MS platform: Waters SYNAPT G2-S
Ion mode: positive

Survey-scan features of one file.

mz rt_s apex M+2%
781.092 762 8.6e2 -
689.471 762 8.4e2 -
733.572 762 4.2e2 -
311.294 762 4.1e2 -
788.578 762 4.0e2 -
802.633 762 3.6e2 -
720.522 763 5.4e2 -
769.709 763 3.7e2 -
172.095 763 3.6e2 -
780.594 764 1.0e3 -
689.483 764 8.5e2 -
827.655 764 6.5e2 -
898.777 764 6.1e2 -
354.285 764 4.2e2 -
1128.841 764 3.6e2 -
357.212 765 7.4e2 -
682.511 765 6.6e2 -
533.307 765 6.6e2 -
814.583 765 4.8e2 -
787.611 765 4.7e2 -
351.099 765 3.5e2 -
917.697 765 3.5e2 -
863.636 765 3.4e2 -
817.592 766 1.3e3 -
621.362 766 5.7e2 -
871.653 766 4.1e2 -
635.489 766 3.9e2 -
291.141 766 3.9e2 -
469.333 766 3.7e2 -
855.682 766 3.7e2 -
672.531 766 3.7e2 -
817.630 766 3.6e2 -
864.676 768 5.6e2 -
522.590 768 5.4e2 -
738.577 768 3.9e2 -
714.587 768 3.9e2 -
747.552 769 6.0e2 -
827.643 769 5.5e2 -
813.610 769 4.1e2 -
834.751 769 4.0e2 -
876.718 769 3.9e2 -
894.700 769 3.7e2 -
817.653 769 3.5e2 -
732.519 770 5.9e2 -
801.634 770 5.8e2 -
430.388 770 5.5e2 -
696.655 770 5.5e2 -
788.625 770 4.3e2 -
870.735 770 4.0e2 -
570.458 770 3.5e2 -
719.515 771 6.9e2 -
240.232 771 5.9e2 -
583.408 771 4.1e2 -
787.663 771 3.8e2 -
740.639 771 3.7e2 -
829.669 772 7.8e2 -
1084.812 772 5.5e2 -
882.688 772 4.1e2 -
805.657 772 4.1e2 -
703.494 772 3.9e2 -
551.503 772 3.6e2 -
830.667 773 5.6e2 -
495.356 773 4.2e2 -
892.673 773 4.1e2 -
870.642 773 3.9e2 -
776.529 773 3.6e2 -
771.644 773 3.5e2 -
1040.783 774 1.1e3 -
996.764 774 9.5e2 -
666.638 774 7.6e2 -
689.490 774 6.4e2 -
794.716 774 5.7e2 -
787.584 774 5.2e2 -
832.240 774 5.0e2 -
816.654 774 4.7e2 -
199.181 774 4.6e2 -
350.255 774 4.6e2 -
803.633 774 4.4e2 -
662.501 774 4.1e2 -
726.543 774 3.9e2 -
1014.755 774 3.7e2 -
776.620 774 3.6e2 -
813.633 774 3.4e2 -
815.654 776 1.0e3 -
719.523 776 8.5e2 -
803.660 776 8.4e2 -
768.706 776 6.3e2 -
787.621 776 6.2e2 -
761.568 776 6.0e2 -
761.600 776 5.5e2 -
971.748 776 5.4e2 -
839.294 776 5.4e2 -
799.675 776 5.3e2 -
745.539 776 5.1e2 -
621.365 776 4.9e2 -
867.689 776 4.8e2 -
537.487 776 4.8e2 -
733.524 776 4.7e2 -
919.717 776 4.6e2 -
523.473 776 4.6e2 -
633.504 776 4.4e2 -
727.541 776 4.4e2 -
785.569 776 4.4e2 -
217.105 776 4.2e2 -
831.642 776 4.1e2 -
792.709 776 4.0e2 -
789.590 776 4.0e2 -
667.456 776 3.8e2 -
787.597 776 3.7e2 -
838.651 776 3.4e2 -
996.754 777 1.7e3 -
645.461 777 8.3e2 -
654.600 777 6.7e2 -
856.560 777 6.3e2 -
843.676 777 4.1e2 -
794.727 777 4.1e2 -
705.536 777 4.0e2 -
526.432 777 4.0e2 -
638.396 777 3.9e2 -
433.364 777 3.5e2 -
970.726 777 3.4e2 -
831.548 778 1.4e3 -
304.300 778 9.9e2 -
717.504 778 9.0e2 32
840.587 778 8.6e2 -
926.714 778 8.5e2 -
870.650 778 6.9e2 -
761.577 778 6.8e2 -
539.357 778 6.5e2 -
952.738 778 6.0e2 -
789.623 778 5.9e2 -
789.645 778 4.4e2 -
703.552 778 4.2e2 -
766.693 778 4.0e2 -
473.308 778 3.7e2 -
189.113 778 3.7e2 -
771.563 778 3.7e2 -
626.659 778 3.7e2 -
512.415 778 3.7e2 -
856.687 778 3.6e2 -
813.598 778 3.6e2 -
731.520 778 3.5e2 -
970.743 779 7.8e2 -
649.480 779 7.7e2 -
846.753 779 5.4e2 -
280.096 779 5.2e2 -
919.699 779 5.0e2 -
702.534 779 4.7e2 -
506.185 779 4.1e2 -
706.509 779 4.0e2 -
743.525 779 3.5e2 -
814.572 780 3.2e3 -
1041.786 780 6.0e2 -
482.457 780 5.7e2 -
701.527 780 4.5e2 -
682.504 780 4.4e2 -
811.585 780 3.7e2 -
952.726 781 1.5e3 23
322.950 781 7.7e2 -
504.437 781 7.6e2 -
163.036 781 7.1e2 -
335.167 781 5.2e2 -
908.700 781 4.7e2 -
927.713 781 4.5e2 -
355.284 782 4.1e3 -
830.545 782 2.4e3 -
383.315 782 1.7e3 -
131.064 782 1.0e3 -
832.549 782 5.9e2 -
517.334 782 4.7e2 -
305.302 782 3.7e2 -
187.144 783 6.1e2 -
483.219 783 4.2e2 -
230.139 783 3.6e2 -
255.219 784 3.5e3 -
124.087 784 1.4e3 -
122.072 784 1.3e3 -
194.118 784 8.7e2 -
133.064 784 7.9e2 -
150.112 784 7.7e2 -
165.114 784 5.9e2 -
439.195 784 5.4e2 -
423.220 784 3.6e2 -
148.087 784 3.6e2 -
207.124 784 3.5e2 -
812.443 785 1.2e3 -
247.166 785 6.1e2 -
141.959 786 5.5e3 -
125.986 786 5.0e3 -
100.957 786 3.8e3 -
160.964 786 2.1e3 -
103.955 786 9.2e2 -
105.954 786 6.6e2 -
113.964 787 4.4e3 -
144.992 787 3.2e3 -
1166.640 790 2.9e3 -
1112.428 790 2.8e3 -
1166.393 792 7.0e3 -
1170.392 792 6.7e3 -
1166.203 792 5.5e3 -
